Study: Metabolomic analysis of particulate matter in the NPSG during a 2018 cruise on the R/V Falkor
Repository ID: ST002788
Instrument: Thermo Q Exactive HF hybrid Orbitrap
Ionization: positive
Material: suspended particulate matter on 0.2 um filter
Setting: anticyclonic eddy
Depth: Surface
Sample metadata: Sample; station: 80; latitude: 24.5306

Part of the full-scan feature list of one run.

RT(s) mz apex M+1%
742 167.047 1.4e5 -
742 201.112 1.1e5 -
743 95.049 9.0e4 -
743 191.107 5.4e4 -
743 408.259 4.3e4 -
743 243.207 4.2e4 -
744 153.033 1.0e5 -
744 217.107 1.0e5 -
744 173.081 5.1e4 -
744 152.082 4.6e4 -
744 183.113 4.5e4 -
744 414.981 4.5e4 -
744 122.105 4.3e4 -
744 178.083 4.2e4 -
744 422.238 5.0e4 -
744 153.127 4.9e4 -
744 313.164 4.8e4 -
744 330.191 4.7e4 -
744 218.103 4.5e4 -
745 290.269 4.8e4 -
745 226.107 4.8e4 -
745 378.249 4.6e4 -
745 254.999 4.4e4 -
746 182.024 1.5e5 -
746 253.965 8.2e4 -
746 297.170 5.9e4 -
746 177.091 5.6e4 -
746 278.212 4.5e4 -
746 119.069 4.4e4 -
747 255.159 1.0e5 -
747 173.993 8.4e4 -
748 94.546 3.4e5 -
748 112.084 5.6e4 -
748 222.149 5.5e4 -
748 337.205 4.7e4 -
749 285.030 6.7e4 -
749 325.201 5.8e4 -
749 212.212 5.3e4 -
749 83.050 5.0e4 -
749 143.070 4.9e4 -
750 151.112 1.1e5 -
750 292.139 5.2e4 -
750 335.189 5.1e4 -
750 184.105 4.2e4 -
751 318.191 2.2e5 -
751 269.035 1.5e5 -
751 251.164 6.1e4 -
751 274.201 5.8e4 -
751 186.160 5.1e4 -
751 368.228 4.8e4 -
752 378.212 1.4e5 -
752 143.154 6.6e4 -
752 438.998 4.6e4 -
753 238.988 1.0e5 -
753 332.207 9.6e4 -
753 390.248 5.8e4 -
753 91.030 5.6e4 -
753 184.181 4.9e4 -
753 127.112 4.6e4 -
753 273.170 4.6e4 -
754 160.097 4.6e4 -
754 225.123 4.4e4 -
755 199.133 7.0e4 -
755 406.244 6.1e4 -
755 360.238 5.9e4 -
755 344.207 4.6e4 -
755 297.049 4.6e4 -
756 155.107 2.0e5 -
756 95.049 8.6e4 -
756 192.138 6.6e4 -
756 115.557 4.9e4 -
756 106.066 4.5e4 -
756 336.326 4.2e4 -
757 167.013 1.0e5 -
757 272.149 5.2e4 -
757 338.217 4.7e4 -
757 228.131 4.6e4 -
758 266.160 5.1e4 -
758 244.191 4.6e4 -
762 219.989 3.7e5 -
762 125.071 3.5e5 -
762 88.076 3.4e5 -
762 132.102 3.3e5 -
762 109.076 3.3e5 -
762 85.077 3.1e5 -
762 99.092 3.0e5 -
762 112.076 3.0e5 -
762 124.076 3.0e5 -
762 110.072 2.8e5 -
762 86.061 2.6e5 -
762 126.066 2.4e5 -
762 95.061 2.4e5 -
762 117.103 2.4e5 -
762 125.107 2.2e5 -
762 152.082 2.2e5 -
762 131.118 2.2e5 -
762 194.118 2.1e5 -
762 111.056 1.9e5 -
762 139.087 1.9e5 -
762 115.123 1.7e5 -
